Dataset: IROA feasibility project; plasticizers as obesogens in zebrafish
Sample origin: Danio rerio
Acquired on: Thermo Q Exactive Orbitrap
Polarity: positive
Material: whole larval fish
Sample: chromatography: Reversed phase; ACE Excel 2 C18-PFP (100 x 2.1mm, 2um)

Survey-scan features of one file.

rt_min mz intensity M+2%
15.12 349.201 2.1e5 -
15.12 371.182 1.7e5 -
15.12 149.023 1.7e5 -
15.12 90.526 1.2e5 -
15.13 366.226 8.9e4 -
15.13 71.085 3.7e4 -
15.13 81.520 4.5e4 -
15.14 184.072 5.8e4 -
15.17 88.076 1.3e5 -
15.17 312.325 3.6e4 -
15.18 300.290 1.8e5 -
15.18 81.520 4.1e4 -
15.18 434.465 3.6e4 -
15.19 85.076 9.8e4 -
15.20 438.283 9.7e4 -
15.20 725.559 6.6e4 -
15.20 253.288 5.1e4 -
15.20 125.096 2.9e5 -
15.20 443.238 1.4e5 -
15.20 143.106 6.6e4 -
15.20 403.247 5.7e4 -
15.23 280.263 5.1e4 -
15.23 221.153 1.2e5 -
15.24 438.379 4.6e4 -
15.25 85.076 8.2e4 -
15.25 424.306 4.6e4 -
15.26 429.261 1.8e5 -
15.26 705.582 5.9e4 -
15.30 327.325 3.6e4 -
15.31 85.076 1.1e5 -
15.32 283.262 3.8e4 -
15.35 394.353 6.3e4 -
15.35 88.076 1.3e5 -
15.35 338.342 5.1e4 -
15.35 356.353 4.4e4 -
15.35 684.205 4.2e4 -
15.36 85.076 9.2e4 -
15.39 113.071 3.9e4 -
15.42 119.086 2.2e5 -
15.43 90.526 9.5e4 -
15.44 221.153 1.8e5 -
15.44 350.327 6.0e4 -
15.44 217.159 4.4e4 -
15.45 90.526 9.8e4 -
15.45 85.076 7.8e4 -
15.46 228.232 4.7e4 -
15.47 433.992 3.8e4 -
15.48 167.034 4.8e4 -
15.49 88.076 1.3e5 -
15.49 279.158 1.2e5 -
15.49 251.047 9.1e4 -
15.50 407.278 7.7e4 -
15.50 429.261 6.3e4 -
15.52 90.526 9.3e4 -
15.54 88.076 1.3e5 -
15.54 81.520 4.3e4 -
15.55 85.076 9.9e4 -
15.57 289.272 3.8e4 -
15.58 135.080 8.2e4 -
15.58 279.231 5.6e4 -
15.58 371.314 5.1e4 -
15.58 459.244 4.9e4 -
15.59 286.309 4.9e4 -
15.61 311.294 1.0e5 -
15.61 85.076 8.6e4 -
15.64 85.076 7.8e4 -
15.65 433.994 4.1e4 -
15.66 81.520 3.6e4 -
15.67 559.132 2.7e5 34
15.67 223.063 1.6e5 -
15.67 519.139 1.3e5 42
15.67 331.190 1.1e5 -
15.67 537.148 9.0e4 35
15.67 190.071 5.8e4 -
15.67 167.055 4.9e4 -
15.67 297.081 4.8e4 -
15.67 568.188 4.8e4 35
15.67 562.127 3.9e4 -
15.67 149.044 3.7e4 -
15.70 90.526 9.5e4 -
15.71 109.522 1.1e5 -
15.71 925.269 4.6e4 -
15.71 242.178 6.1e4 -
15.72 88.076 1.2e5 -
15.73 71.085 8.2e4 -
15.73 924.269 4.7e4 -
15.73 83.040 4.5e4 -
15.74 389.266 4.1e4 -
15.74 84.058 6.2e4 -
15.74 235.205 5.9e4 -
15.74 81.520 4.1e4 -
15.74 71.083 3.6e4 -
15.74 787.602 6.0e4 -
15.74 85.101 5.7e4 -
15.75 256.299 1.9e5 -
15.75 926.271 4.0e4 -
15.75 94.040 3.6e4 -
15.75 219.175 7.7e4 -
15.75 83.080 5.1e4 -
15.75 243.180 4.0e4 -
15.76 85.076 2.5e5 -
15.76 71.085 1.6e5 -
15.76 81.045 1.3e5 -
15.76 304.298 1.1e5 -
15.76 113.071 3.9e4 -
15.76 786.597 1.1e5 -
15.76 812.618 7.7e4 -
15.76 158.964 3.6e4 -
15.77 90.526 1.4e5 -
15.77 102.535 4.0e4 -
15.77 81.520 4.4e4 -
15.77 111.522 3.9e4 -
15.77 84.057 7.4e4 -
15.77 241.892 4.7e4 -
15.78 245.295 9.8e4 -
15.78 243.187 7.9e4 -
15.78 83.040 5.4e4 -
15.78 433.987 4.3e4 -
15.78 325.309 3.6e4 -
15.79 85.101 6.2e4 -
15.79 243.382 5.0e4 -
15.79 411.211 4.9e4 -
15.79 365.800 3.6e4 -
15.79 85.076 6.2e4 -
15.79 356.351 7.1e4 -
15.80 74.096 6.2e4 -
15.80 83.081 4.4e4 -
15.80 243.192 4.0e4 -
15.80 313.272 5.4e4 -
15.80 241.889 4.3e4 -
15.81 109.101 4.2e4 -
15.81 813.616 3.9e4 -
15.81 331.285 8.1e4 -
15.81 646.540 4.6e4 -
15.82 127.112 2.4e5 -
15.82 422.290 1.3e5 -
15.82 405.262 1.2e5 -
15.82 427.243 1.0e5 -
15.82 84.058 6.7e4 -
15.82 270.277 4.2e4 -
15.82 105.042 1.8e5 -
15.82 98.513 4.2e4 -
15.82 365.297 7.2e4 -
15.83 242.179 1.8e5 -
15.83 434.466 4.3e4 -
15.84 71.085 1.0e5 -
15.85 85.076 1.4e5 -
15.85 83.040 4.3e4 -
15.85 85.101 3.9e4 -
15.87 84.058 5.5e4 -
15.87 85.076 1.5e5 -
15.87 88.076 1.3e5 -
15.87 98.071 3.7e4 -
15.90 356.794 6.5e4 -
15.91 90.526 1.1e5 -
15.91 85.076 7.9e4 -
15.92 393.199 6.5e4 -
15.92 71.085 4.7e4 -
15.92 83.041 3.9e4 -
15.92 84.058 4.6e4 -
15.93 433.991 4.4e4 -
15.96 85.076 1.0e5 -
15.96 434.466 4.4e4 -
15.97 90.526 8.1e4 -
15.97 729.589 6.3e4 -
15.97 85.076 1.0e5 -
16.01 85.076 1.1e5 -
16.03 332.278 2.4e5 4
16.03 259.190 4.8e4 -
16.04 356.292 1.2e5 -
16.04 434.460 4.0e4 -
16.06 85.076 9.2e4 -
16.07 313.272 1.7e5 -
16.08 88.076 1.3e5 -
16.08 256.263 2.1e5 -
16.09 255.231 8.8e4 -
16.09 389.268 8.2e4 -
16.09 429.261 3.8e4 -
16.10 85.076 1.1e5 -
16.10 365.801 3.7e4 -
16.14 127.112 2.5e5 -
16.14 422.291 5.8e4 -
16.15 427.243 5.1e4 -
16.17 282.279 1.4e5 -
16.19 90.526 7.9e4 -
16.19 131.533 4.0e4 -
16.22 85.076 1.0e5 -
16.22 90.526 7.8e4 -
16.27 452.241 2.6e5 -
16.27 85.076 9.1e4 -
16.27 702.216 3.9e4 51
16.31 88.076 1.2e5 -
16.31 453.242 7.5e4 -
16.37 85.076 9.7e4 -
16.37 434.467 4.1e4 -
16.37 462.360 2.6e5 -
16.40 88.076 1.3e5 -
16.42 463.361 6.6e4 -
16.44 445.334 1.8e5 -
16.44 85.076 8.8e4 -
